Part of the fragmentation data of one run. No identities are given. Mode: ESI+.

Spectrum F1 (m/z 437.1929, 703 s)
420.3039(22)
419.2379(100)
418.2629(16)
409.2649(6)
405.1605(6)
401.1719(19)
391.2787(13)
381.1793(15)
377.2005(7)
367.2667(8)
363.2332(76)
228.1472(14)
227.1490(7)
210.1356(19)

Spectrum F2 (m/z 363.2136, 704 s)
345.1866(28)
335.2179(14)
333.2116(100)
317.2005(19)
307.1076(62)
293.1116(59)
289.1974(4)
263.1257(19)
249.1274(21)
221.1324(5)
195.0689(7)

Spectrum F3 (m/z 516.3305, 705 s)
499.3463(100)
498.3658(22)
481.2824(9)
470.2956(5)
460.2755(12)
373.1715(40)

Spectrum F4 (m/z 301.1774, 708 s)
284.1046(5)
283.1418(100)
282.2233(8)
273.2385(16)
265.1582(7)
259.1384(8)
257.2009(4)
255.1515(20)
245.0968(14)
243.0733(4)
241.1897(7)
217.1372(4)

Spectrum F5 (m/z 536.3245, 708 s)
520.9176(40)
460.9528(5)
359.0260(5)
344.9759(11)
299.0615(33)
281.0508(18)
189.0947(5)
184.0733(17)
167.0556(5)
149.0449(16)
115.0753(100)
97.0647(5)

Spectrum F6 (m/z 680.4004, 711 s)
663.3845(38)
662.4134(6)
645.3602(100)
393.1897(15)
375.1700(6)

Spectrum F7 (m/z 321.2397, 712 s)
303.1873(90)
293.1504(16)
291.2024(13)
285.2094(6)
279.0888(6)
275.1560(7)
265.1232(12)
261.1549(4)
251.1525(100)
233.0876(4)
221.1070(20)
195.0875(6)
161.0918(6)
133.0021(10)

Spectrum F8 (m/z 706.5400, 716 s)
689.3793(17)
688.4885(5)
595.3228(28)
419.2228(11)
185.0217(6)
184.0296(100)

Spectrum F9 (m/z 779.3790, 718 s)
779.3694(12)
762.4423(8)
761.4630(21)
744.4081(6)
735.5079(4)
723.4099(5)
719.5117(12)
611.3303(100)
493.3702(7)
327.1481(8)
209.0506(25)

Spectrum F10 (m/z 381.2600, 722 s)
364.1599(21)
363.1899(100)
362.2668(13)
353.1839(7)
349.1975(10)
345.2128(15)
335.2142(25)
325.1875(15)
307.1030(13)
281.0969(12)
280.1353(51)
279.1197(26)
261.1982(13)
185.0426(36)

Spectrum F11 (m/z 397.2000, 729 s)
151.0753(5)
133.0647(54)
119.0855(100)
97.0649(4)

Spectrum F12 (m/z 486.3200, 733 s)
469.2570(100)
468.2874(48)
451.2708(13)
450.2692(10)
440.2046(14)
430.3314(13)
412.1736(16)
397.1913(53)
396.2914(13)
395.2563(7)
339.1680(8)
329.1772(7)
259.1451(16)
227.0475(8)

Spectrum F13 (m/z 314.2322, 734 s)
297.1305(84)
296.1889(51)
286.1924(5)
268.1372(11)
241.1030(100)

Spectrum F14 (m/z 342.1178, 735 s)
325.1512(41)
324.1396(96)
323.1606(72)
285.1679(16)
281.1297(22)
266.0618(27)
265.1146(31)
248.0633(23)
235.0596(21)
151.0246(47)
133.0207(100)
116.0019(26)
98.0052(42)
96.9910(27)

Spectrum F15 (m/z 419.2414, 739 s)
419.2435(8)
402.2142(8)
401.2146(49)
373.1823(9)
371.2180(36)
363.1458(100)
349.2667(10)
345.1950(13)
301.1466(92)
273.1342(56)
245.0662(17)
217.0570(7)
173.0461(15)
135.0420(7)

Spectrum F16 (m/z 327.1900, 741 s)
310.1715(8)
309.1693(60)
308.2012(4)
299.1805(5)
291.2172(27)
283.1350(5)
282.1589(12)
281.1292(21)
271.0934(14)
257.0938(5)
253.1337(100)
251.0229(7)
221.0942(23)
210.1469(6)

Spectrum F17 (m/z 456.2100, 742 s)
412.2106(19)
409.2111(100)
337.1897(10)
256.1199(11)
133.0646(9)
120.0888(12)
119.0855(28)

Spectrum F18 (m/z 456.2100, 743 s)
447.5128(7)
439.2143(15)
438.2905(27)
421.2611(6)
420.3257(6)
412.1933(100)
410.1911(24)
409.1806(36)
400.2131(14)
396.1876(4)
392.1853(7)

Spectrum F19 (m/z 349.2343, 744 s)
331.1971(16)
321.2231(6)
319.1986(6)
279.1091(100)
249.1158(64)

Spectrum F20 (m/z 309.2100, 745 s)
291.2650(13)
277.1284(53)
263.2705(8)
253.1055(100)
221.0871(60)
161.0811(5)
115.0642(7)

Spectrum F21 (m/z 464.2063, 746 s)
452.3009(71)
404.9611(76)
345.2406(62)
293.0638(65)
205.0499(95)
184.0778(56)
159.9828(73)
158.9990(47)
119.0852(100)
114.8663(49)

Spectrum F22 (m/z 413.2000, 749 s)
395.1681(21)
279.0746(100)
132.9880(17)
119.0509(5)

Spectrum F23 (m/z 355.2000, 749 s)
355.2006(18)
319.2238(100)
291.2293(4)
285.1230(7)
249.1459(48)
221.1508(44)
215.0442(8)

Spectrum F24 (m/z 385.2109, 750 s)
385.2110(26)
349.2340(100)
331.2238(5)
285.1224(23)
279.1564(11)
249.1457(22)

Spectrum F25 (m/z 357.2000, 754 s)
357.1977(19)
321.2300(6)
320.2272(10)
319.2237(100)
291.2293(4)
287.1194(7)
250.1490(4)
249.1458(48)
221.1508(45)
217.0411(8)
179.0674(5)

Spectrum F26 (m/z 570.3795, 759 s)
326.1833(17)
325.1787(8)
286.1506(12)
285.1474(12)
173.0956(8)
136.0836(34)
135.0802(100)
133.0645(8)
107.0493(7)

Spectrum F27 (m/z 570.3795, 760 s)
553.3754(29)
552.3076(20)
535.3439(9)
385.3533(9)
328.1746(21)
327.2303(15)
326.1697(100)
325.1408(64)
286.1164(85)
285.1056(82)
266.1081(11)
265.0917(16)
136.0261(13)
135.0277(34)

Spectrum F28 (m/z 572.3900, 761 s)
555.4177(100)
554.3581(23)
542.2813(5)
537.3428(7)
526.3159(4)
512.3942(12)
431.2654(5)
387.3138(18)
327.1867(4)

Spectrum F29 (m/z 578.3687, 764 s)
561.2918(29)
560.3716(100)
548.3054(10)
543.3041(21)
542.3538(10)
532.3782(53)
342.2144(20)
324.1905(76)
306.1729(46)
265.2635(7)

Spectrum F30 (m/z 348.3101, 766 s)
348.3061(100)
331.1844(3)
330.2339(26)
304.2695(2)
300.2458(23)
292.1512(7)
274.1104(2)
268.3098(2)
266.1914(2)
260.1591(4)
256.2320(40)
224.2252(2)
166.0543(16)
122.0156(5)

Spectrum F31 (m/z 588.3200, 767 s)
571.2945(6)
327.1854(12)
326.1828(17)
325.1787(7)
287.1544(9)
286.1515(15)
285.1481(10)
174.0993(7)
173.0958(9)
137.0869(7)
136.0836(51)
135.0802(100)
134.0676(5)
133.0645(10)

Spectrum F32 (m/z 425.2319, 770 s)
408.3374(12)
407.2509(12)
365.1690(4)
291.1338(20)
275.1367(21)
233.0766(7)
215.0692(24)
187.0755(8)
161.0934(11)
151.0210(5)
141.0201(8)
132.9978(13)
119.0534(100)

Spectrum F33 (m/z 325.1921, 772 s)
307.1817(34)
269.1122(100)
173.0492(12)
135.0104(80)

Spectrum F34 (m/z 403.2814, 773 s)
403.2826(37)
361.2708(100)
333.2396(65)
319.2240(7)
303.2293(7)
292.2129(6)
291.1927(92)
270.2791(7)
263.1615(36)
251.1617(9)
222.1349(21)
221.1509(17)
221.1144(4)
147.0804(8)

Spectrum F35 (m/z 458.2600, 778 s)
440.2532(4)
176.0604(8)
175.0603(9)
162.0896(79)
161.0876(100)
134.0466(9)
133.0605(17)
120.0325(6)
119.0513(13)

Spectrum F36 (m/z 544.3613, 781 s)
535.7672(5)
527.3043(47)
526.3304(100)
514.3263(83)
509.2907(10)
508.2979(7)
501.2496(6)
498.2914(6)
496.3106(50)
484.2824(6)
403.2216(10)
362.1157(4)
304.2649(7)
264.0960(6)

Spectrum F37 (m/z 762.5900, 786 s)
745.4636(21)
621.5294(4)
577.5675(33)
186.0273(10)
184.9975(28)
184.0141(100)

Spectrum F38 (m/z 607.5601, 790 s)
591.3596(7)
590.3764(100)
589.3150(49)
577.3987(13)
572.3181(11)
561.3154(7)
551.3784(22)
547.4730(5)
513.2532(9)
509.3596(5)
499.1732(18)
407.1259(10)
395.3062(6)
393.1300(6)

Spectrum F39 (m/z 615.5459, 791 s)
615.5477(100)
567.5270(3)
356.2963(5)
330.2808(54)
329.2843(13)
312.2701(4)
304.2844(7)
300.2701(5)
296.2752(4)
294.2593(4)
286.2738(15)
256.2631(16)
146.0617(3)
114.0721(3)

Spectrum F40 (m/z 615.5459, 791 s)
598.3594(44)
597.2804(22)
585.1051(20)
571.5207(14)
555.3667(22)
479.2303(44)
433.3352(55)
356.2861(27)
330.2615(30)
312.2521(100)
311.2403(17)
304.2502(36)
286.2262(42)
256.2221(20)

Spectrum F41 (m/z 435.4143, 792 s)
418.2197(14)
417.2611(57)
403.1366(33)
399.2812(10)
389.2371(7)
379.1646(100)
375.2930(7)
365.2538(8)
323.0791(10)
317.0958(7)
304.2783(24)
158.9177(20)
132.0859(44)
119.0996(7)

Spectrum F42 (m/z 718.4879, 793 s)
701.4566(23)
700.4012(8)
577.5219(57)
184.0026(100)

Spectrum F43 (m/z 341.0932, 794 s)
323.1928(100)
322.2096(20)
313.1813(8)
305.1674(12)
296.1500(9)
295.1707(10)
285.1098(65)
284.1176(14)
283.1107(8)
281.1144(24)
266.1885(7)
209.0548(23)
173.0560(21)
133.0178(7)

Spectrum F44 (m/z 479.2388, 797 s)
479.2361(100)
470.2494(7)
462.9923(6)
462.1977(26)
461.1789(83)
451.2988(6)
443.2149(9)
433.2425(18)
423.2572(14)
419.3044(7)
409.2790(7)
405.1709(35)
381.2543(7)
283.1960(6)

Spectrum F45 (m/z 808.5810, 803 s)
792.6133(4)
791.5206(97)
790.3951(15)
773.4194(15)
750.5375(9)
749.5519(80)
748.5378(100)
747.5236(7)
625.5793(16)
184.0085(73)

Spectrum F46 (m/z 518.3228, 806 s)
501.3141(16)
500.3197(90)
184.0077(100)

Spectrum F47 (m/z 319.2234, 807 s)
301.1853(27)
291.2200(12)
263.1237(7)
249.1607(100)
221.1702(17)

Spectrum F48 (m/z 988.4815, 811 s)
971.5971(100)
970.6822(12)
953.6925(4)
928.6995(67)
927.6369(6)
803.4781(71)
737.3931(15)
569.3087(6)
519.2289(82)
493.2490(72)

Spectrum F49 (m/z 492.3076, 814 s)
475.2964(4)
474.3096(100)
446.2383(5)
436.2377(4)
433.2318(11)
432.2230(10)
184.0455(94)

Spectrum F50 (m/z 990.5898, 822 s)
973.6396(7)
955.5607(100)
930.6805(5)
805.5111(6)
777.5057(7)
493.3250(10)

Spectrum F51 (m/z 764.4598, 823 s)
747.5093(47)
746.5496(5)
729.4404(100)
728.7882(9)
704.5060(21)
687.3542(6)
623.5011(13)
499.0483(7)
385.0340(14)
271.0115(54)
229.0610(5)
184.0038(5)
156.9782(26)

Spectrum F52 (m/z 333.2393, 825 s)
315.1991(100)
314.3108(10)
305.2000(8)
303.2140(25)
301.1618(9)
297.2654(5)
291.1482(5)
287.2466(7)
277.1385(15)
263.1355(42)
249.1171(6)
245.1442(10)
233.1266(17)
151.0509(5)

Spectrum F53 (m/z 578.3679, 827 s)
561.3834(41)
560.3759(100)
543.3113(6)
522.3214(7)
324.1889(53)
281.1374(4)

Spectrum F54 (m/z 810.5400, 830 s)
793.5459(95)
792.5850(10)
750.5548(100)
749.6068(14)

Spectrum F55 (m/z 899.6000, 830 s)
882.5880(98)
839.5977(100)
838.7175(11)

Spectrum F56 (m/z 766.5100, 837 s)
749.5125(100)
748.7801(7)
706.5347(82)
705.6319(9)
625.5723(16)

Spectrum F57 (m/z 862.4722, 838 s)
845.5196(7)
844.6025(7)
827.4365(100)

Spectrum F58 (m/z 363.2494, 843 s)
345.1729(12)
331.1940(14)
303.2068(100)
293.1518(27)
263.1251(8)
233.1307(5)

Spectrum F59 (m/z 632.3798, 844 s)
615.4115(75)
614.4440(10)
597.3589(41)
572.3831(15)
559.2719(55)
541.2826(100)
503.2345(16)
485.1956(8)
447.1138(7)
409.1654(6)
393.1688(13)
337.1311(5)
259.1236(36)
219.0406(10)

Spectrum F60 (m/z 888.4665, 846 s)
871.4409(10)
777.4116(69)
737.3436(23)
703.3608(44)
569.2664(8)
493.2573(100)
419.1588(7)

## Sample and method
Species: Homo sapiens
Mass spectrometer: LTQ Orbitrap Velos
Preparation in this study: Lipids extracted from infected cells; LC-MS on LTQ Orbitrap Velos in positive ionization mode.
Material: cells
Treatment: icSARS-CoV delta ORF6 mutant infection
Time: 0 h post-infection
Strain: 2B4
Dose: MOI 5
Method: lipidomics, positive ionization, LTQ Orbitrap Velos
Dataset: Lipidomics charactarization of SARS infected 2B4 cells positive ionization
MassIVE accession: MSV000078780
